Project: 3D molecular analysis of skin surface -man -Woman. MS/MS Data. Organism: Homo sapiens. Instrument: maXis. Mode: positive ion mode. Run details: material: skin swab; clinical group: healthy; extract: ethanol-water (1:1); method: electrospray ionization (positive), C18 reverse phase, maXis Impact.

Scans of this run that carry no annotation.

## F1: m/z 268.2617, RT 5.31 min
130.997 [20]
135.000 [26]
151.147 [23]
210.092 [40]
213.993 [22]
217.985 [16]
221.031 [6]
268.264 [100]

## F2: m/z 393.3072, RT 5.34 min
229.915 [42]
268.291 [21]
269.260 [34]
272.230 [15]
302.110 [23]
310.223 [31]
310.988 [32]
311.230 [30]
331.180 [22]
335.300 [16]
349.134 [26]
357.897 [24]
371.181 [26]
375.217 [31]
375.398 [18]
387.999 [18]
393.309 [100]

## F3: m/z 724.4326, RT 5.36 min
97.972 [24]
171.062 [32]
279.079 [24]
284.337 [20]
293.064 [19]
356.231 [20]
359.035 [25]
366.910 [23]
381.216 [18]
382.908 [23]
395.001 [29]
437.191 [100]
437.922 [24]
438.191 [21]
450.995 [20]
490.041 [23]
588.868 [27]
593.256 [18]
618.824 [27]
659.297 [22]
665.177 [19]
669.459 [19]

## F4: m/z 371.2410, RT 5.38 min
165.164 [32]
192.997 [32]
226.215 [31]
268.183 [53]
268.264 [100]
269.263 [35]
286.021 [30]
311.241 [35]
314.098 [30]
329.148 [45]
334.899 [39]
337.124 [55]
369.170 [46]
369.262 [50]
369.289 [34]
371.239 [76]

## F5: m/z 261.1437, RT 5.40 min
92.959 [80]
175.785 [61]
213.100 [91]
221.019 [76]
221.979 [83]
237.024 [83]
245.060 [85]
254.769 [65]
259.078 [100]
259.111 [98]
259.171 [74]

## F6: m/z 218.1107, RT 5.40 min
140.913 [100]
152.965 [83]
174.090 [78]
174.986 [76]
176.028 [93]
178.129 [54]
186.938 [81]
189.007 [33]
218.114 [67]

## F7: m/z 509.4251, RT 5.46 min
116.077 [21]
135.006 [24]
244.786 [18]
266.212 [100]
267.076 [16]
267.214 [13]
331.183 [15]
357.145 [20]
360.035 [24]
366.933 [21]
370.211 [18]
416.180 [20]
432.330 [19]
447.970 [15]
449.264 [16]
449.779 [17]
450.970 [22]
465.037 [14]
467.801 [12]
493.307 [19]
496.228 [18]
499.314 [17]

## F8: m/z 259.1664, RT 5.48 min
127.996 [68]
131.006 [100]
137.152 [75]
167.144 [66]
180.788 [19]
185.973 [87]
200.143 [62]
221.164 [72]
240.230 [74]
257.121 [70]
259.169 [77]

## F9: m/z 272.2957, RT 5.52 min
120.904 [30]
124.979 [26]
128.066 [23]
159.080 [29]
191.064 [29]
200.117 [31]
209.268 [4]
212.981 [41]
219.929 [32]
230.948 [31]
255.229 [22]
256.159 [26]
270.264 [22]
272.294 [100]

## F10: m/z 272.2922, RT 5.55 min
120.987 [32]
135.002 [33]
141.978 [49]
209.012 [29]
214.025 [24]
217.207 [13]
217.994 [27]
226.841 [20]
228.042 [26]
237.193 [29]
253.161 [50]
255.201 [26]
270.309 [29]
272.291 [100]

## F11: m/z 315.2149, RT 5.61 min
106.087 [51]
111.114 [63]
149.060 [100]
177.088 [68]
178.997 [48]
182.002 [73]
198.993 [49]
200.895 [49]
202.985 [48]
224.109 [82]
232.098 [61]
263.230 [24]
267.909 [70]
272.933 [41]
280.247 [44]
313.132 [62]
313.217 [75]

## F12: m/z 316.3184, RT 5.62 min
101.105 [15]
104.877 [8]
141.874 [8]
146.941 [13]
153.098 [9]
178.162 [11]
201.155 [12]
228.896 [13]
229.761 [6]
237.078 [7]
240.128 [11]
246.920 [5]
263.239 [10]
290.687 [9]
313.876 [7]
314.207 [22]
316.321 [100]
